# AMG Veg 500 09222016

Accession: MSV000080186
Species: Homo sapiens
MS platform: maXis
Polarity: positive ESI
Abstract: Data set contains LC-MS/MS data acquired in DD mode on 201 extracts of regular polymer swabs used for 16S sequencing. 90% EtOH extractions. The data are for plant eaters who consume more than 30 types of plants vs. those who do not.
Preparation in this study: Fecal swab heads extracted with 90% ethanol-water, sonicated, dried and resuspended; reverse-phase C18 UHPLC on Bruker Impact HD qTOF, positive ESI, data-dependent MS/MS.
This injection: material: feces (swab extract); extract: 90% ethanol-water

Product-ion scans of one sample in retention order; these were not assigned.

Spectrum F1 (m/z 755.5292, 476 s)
91.0566 1
93.0748 1
95.0848 2
97.1060 1
98.9866 1
103.0738 1
117.0739 1
121.1044 2
135.1178 4
195.0641 1
227.1997 3
261.9143 1
283.2627 2
284.2698 2
309.2765 2
314.2431 1
319.1336 1
325.0901 1
403.3740 1
408.2782 2
455.4646 3
473.2618 3
501.3037 4
512.4960 1
515.4760 2
529.3387 6
530.3491 3
557.3677 4
560.4807 2
698.8822 1
751.5824 1
752.5792 3
752.9906 1
753.4981 1
753.5460 4
755.5277 100

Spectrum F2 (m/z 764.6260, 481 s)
101.0612 1
147.1226 1
155.1465 1
183.0692 1
197.1296 1
199.1793 1
227.1210 1
227.2006 21
227.2473 1
228.2048 2
255.2336 17
256.2325 2
272.1839 1
283.2575 1
311.2856 2
361.2870 1
760.5362 1
761.5220 1
762.5883 1
764.6253 100

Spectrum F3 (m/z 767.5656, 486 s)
81.0700 1
96.0544 1
133.0929 1
135.1262 1
187.1480 1
199.0912 1
199.1699 3
200.1731 1
227.2019 2
228.2019 2
233.1550 1
309.2832 2
310.2808 3
311.2961 3
312.2996 1
361.2373 1
395.3899 3
396.3886 2
413.1905 1
415.3636 1
485.3066 2
527.4984 1
528.4881 1
569.4003 1
585.5660 1
590.5388 1
595.4334 1
596.4316 1
694.0069 1
740.6564 1
763.6016 1
764.5643 2
764.6166 6
765.5460 1
765.6316 5
767.5664 100

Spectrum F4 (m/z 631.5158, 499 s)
199.1690 5
227.2000 97
228.2037 13
255.2316 100
256.2345 14
257.2397 2
283.2606 4

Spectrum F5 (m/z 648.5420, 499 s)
199.1676 3
227.1997 100
228.2051 11
255.2315 100
256.2340 15
283.2644 5
425.2904 3
631.5085 2
644.9537 5
645.4558 3
648.5412 14

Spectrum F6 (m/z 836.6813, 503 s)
227.1997 85
228.2042 12
255.2332 7
283.2639 13
284.2668 3
309.2774 56
310.2809 9
311.2848 2
639.4485 3
834.6666 36
836.6821 100

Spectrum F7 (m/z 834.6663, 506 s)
225.1915 2
227.1999 100
228.2024 12
229.2064 3
283.2638 2
284.2680 3
309.2776 84
310.2849 17
353.2971 2
557.3734 2
639.4481 4
807.9980 2
830.6172 4
832.5859 2
834.6690 46

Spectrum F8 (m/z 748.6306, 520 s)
95.0840 2
109.1001 1
121.1035 1
227.1999 43
228.2046 7
255.2305 6
256.2332 3
283.2623 11
284.2679 3
309.2135 1
309.2776 25
310.2797 7
311.2845 1
322.1144 1
469.3091 3
551.3911 1
686.2839 1
745.0413 1
746.5186 1
746.6161 13
748.6310 100

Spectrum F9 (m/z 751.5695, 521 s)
227.1998 2
228.2012 1
283.2622 1
309.2801 1
310.2823 1
469.3112 1
551.3956 1
748.6299 5
749.6334 2
751.5693 100

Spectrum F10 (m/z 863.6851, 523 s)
227.2000 55
228.2030 9
255.2318 100
256.2349 15
283.2628 89
284.2661 17
311.2939 54
312.2976 11

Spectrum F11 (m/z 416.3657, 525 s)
76.0403 3
79.0547 2
109.1016 3
115.1304 2
123.0791 13
123.1143 2
124.0899 3
135.0853 5
137.0585 2
137.1296 3
145.0989 2
147.0786 3
149.0963 6
150.0675 20
151.0750 100
151.1130 2
152.0797 14
161.0911 3
163.0769 3
164.0789 2
177.0920 30
178.0916 5
187.1473 2
188.1119 3
189.1248 3
191.1084 29
205.1202 10
219.1373 3
220.1406 4
244.0372 3
255.2321 4
261.1853 2
271.1563 2
413.3237 2
414.3609 3
416.3643 90

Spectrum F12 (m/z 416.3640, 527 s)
95.0885 3
119.0840 4
122.0703 4
123.0807 10
125.1294 2
135.0805 4
150.0681 7
151.0754 100
152.0795 12
159.0778 2
162.0671 6
164.0816 4
175.0713 4
177.0923 18
178.0975 2
189.0839 2
191.1064 23
192.1126 5
205.1227 16
416.3639 74

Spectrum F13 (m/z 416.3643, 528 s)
95.0856 2
107.0506 2
122.0737 5
123.0810 10
135.0798 2
150.0661 14
151.0748 100
152.0782 9
153.0789 2
162.0667 4
163.0734 4
163.1107 2
165.0897 3
176.0813 2
177.0908 12
191.1060 24
205.1195 5
206.1262 3
416.3653 90

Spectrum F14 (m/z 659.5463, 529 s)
227.2000 97
228.2039 16
255.2314 82
256.2347 11
257.2415 2
283.2634 100
284.2660 16
311.2934 2

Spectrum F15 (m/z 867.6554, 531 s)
227.2061 1
255.2312 6
256.2377 4
283.2620 4
284.2683 2
309.2801 2
310.2809 3
311.2935 2
312.2967 1
639.4471 1
863.7017 3
864.7151 40
865.7194 17
867.6540 100

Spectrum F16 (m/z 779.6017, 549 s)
109.0987 1
227.2043 1
255.2299 3
283.2594 3
309.2815 1
310.2776 2
311.2967 2
497.3317 1
515.5398 1
551.3994 1
693.9471 1
693.9931 1
694.9042 1
736.0493 1
744.6694 1
775.9034 1
776.3815 1
776.4665 1
776.6586 20
777.4713 1
777.5287 1
777.6668 13
779.6002 100

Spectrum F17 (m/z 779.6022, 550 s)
227.1994 1
255.2310 3
256.2309 1
282.2012 1
283.2586 1
309.2786 1
311.2896 2
551.3832 1
694.0018 1
729.0989 1
775.6409 1
776.6625 16
777.6614 8
779.6018 100

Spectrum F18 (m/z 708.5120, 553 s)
107.0903 3
112.1049 2
115.0565 3
117.0896 3
251.0471 8
267.0592 3
327.0770 24
328.0797 8
329.0882 4
383.1373 23
385.1550 2
438.9593 2
439.2039 39
440.2051 7
495.2654 75
496.2772 24
497.2692 6
551.3281 19
552.3307 10
607.3937 29
608.3965 10
610.4122 2
649.4393 3
663.3620 3
663.4557 100
664.4542 41
665.4564 9
706.4380 3
706.5009 3
708.5026 17

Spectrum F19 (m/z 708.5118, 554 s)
115.0579 2
175.0151 2
227.1978 4
251.0479 10
307.1152 7
327.0750 51
327.1927 2
328.0809 10
363.1765 6
383.1415 26
384.1484 11
439.2016 49
440.2051 10
441.2046 2
495.2651 100
496.2712 24
497.2709 7
540.8630 2
549.2338 3
551.3282 26
552.3349 9
607.2393 2
607.2829 2
607.3925 25
608.4067 10
663.4515 98
664.4569 64
665.3606 2
665.4623 11
666.4678 4
705.4264 3
705.5268 2
708.5106 20

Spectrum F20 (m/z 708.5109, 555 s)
251.0450 10
252.0525 3
255.2294 2
256.2365 2
283.2594 2
327.0770 33
328.0761 3
329.0953 2
383.1412 19
384.1434 5
439.2007 40
440.2088 14
495.2654 83
496.2686 29
497.2682 3
551.3280 16
552.3309 13
607.3934 24
608.3961 8
663.4532 100
664.4537 42
665.4541 10
705.4698 2
705.5009 2
708.5106 9

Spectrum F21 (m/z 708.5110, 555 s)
251.0460 2
255.2301 5
283.2614 2
327.0781 18
328.0799 4
383.1380 8
439.2029 25
440.2050 6
453.3123 2
495.2669 41
496.2732 9
497.2802 3
551.3265 15
552.3277 4
607.3911 18
608.3878 8
609.4015 3
663.3843 2
663.4542 100
664.4564 43
665.4627 11
708.5099 9

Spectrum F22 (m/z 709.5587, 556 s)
251.0456 1
327.0784 2
328.0865 1
383.1403 1
439.2048 3
440.2061 1
495.2670 5
496.2716 1
551.3292 1
552.3248 1
607.3984 4
608.3981 1
663.4536 13
664.4536 5
665.4623 2
707.4529 1
709.5594 100

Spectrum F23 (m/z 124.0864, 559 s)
83.0641 5
124.0871 100

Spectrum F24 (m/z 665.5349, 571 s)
121.0997 1
255.2338 1
272.0910 1
428.7112 1
439.2201 1
476.3175 1
485.5070 1
496.2746 1
546.2946 1
551.3251 2
552.3343 1
557.3486 1
598.8643 1
607.3755 2
608.4036 2
628.4580 1
628.9684 1
632.4368 1
649.4149 1
657.6478 1
661.5172 1
662.0609 1
662.4392 2
662.5295 1
663.1982 1
663.2544 1
663.3521 1
663.4264 6
663.5217 1
665.5336 100

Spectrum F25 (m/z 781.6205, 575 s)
283.2623 2
525.3820 1
769.7182 1
776.4132 1
781.6173 100

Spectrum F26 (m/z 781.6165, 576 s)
283.2654 1
525.3738 1
781.6152 100

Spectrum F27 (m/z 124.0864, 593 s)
83.0566 8
107.0607 5
124.0864 100

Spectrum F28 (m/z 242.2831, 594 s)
85.0965 12
242.2849 100

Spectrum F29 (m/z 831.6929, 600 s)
283.2631 98
284.2664 18
311.2937 100
312.2973 23

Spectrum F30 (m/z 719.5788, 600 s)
97.1008 1
115.1115 1
117.0869 1
135.1109 1
163.1159 1
173.1522 2
175.1313 2
190.9044 1
191.1759 1
213.1121 1
265.2477 1
283.2611 1
309.2790 13
310.2740 1
311.2344 1
324.2924 1
341.1628 1
349.2612 1
382.7318 1
387.2304 1
417.1289 1
437.3278 1
463.3555 1
465.3416 1
481.3271 1
566.8848 1
607.4513 1
684.7916 1
710.7997 1
717.0708 1
717.5328 1
717.6481 1
719.5789 100

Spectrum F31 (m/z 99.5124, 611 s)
83.9976 3
87.0016 3
88.0043 23
94.1104 5
97.0097 100
97.0484 3
98.0066 7

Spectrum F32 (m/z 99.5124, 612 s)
79.0783 5
87.0034 2
88.0067 10
96.0086 14
97.0102 100
97.0332 5
98.0111 5

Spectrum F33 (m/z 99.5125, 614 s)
87.0043 82
88.0053 18
92.9505 7
96.0112 69
97.0091 100

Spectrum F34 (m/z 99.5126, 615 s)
78.9998 10
86.8749 12
87.0034 67
88.0039 10
90.9502 13
93.9566 10
96.0091 100
97.0103 57

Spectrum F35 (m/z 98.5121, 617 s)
86.0012 6
87.0049 15
88.9515 6
96.0091 100

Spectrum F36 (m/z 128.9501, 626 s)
82.0132 16
86.0197 12
91.9562 16
114.9709 100
115.1570 4
118.9691 10
124.9669 10
128.9486 66

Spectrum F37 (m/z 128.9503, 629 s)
98.9632 3
114.9711 29
128.9483 100

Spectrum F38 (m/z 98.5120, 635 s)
86.0074 21
86.9794 13
87.0041 83
90.9466 8
95.0111 11
96.0092 100

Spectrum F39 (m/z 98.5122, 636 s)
78.0013 15
86.0076 50
87.0046 59
88.0071 10
90.9477 7
96.0079 100

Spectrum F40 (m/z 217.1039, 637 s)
127.8838 9
128.9490 12
145.9527 7
148.9641 5
151.9564 8
154.9426 10
160.8789 12
175.9714 15
176.9332 7
176.9681 13
188.9332 9
193.0140 7
193.1909 6
194.2370 7
194.9570 4
198.0894 11
204.9484 10
210.9224 10
213.9385 8
217.1033 100
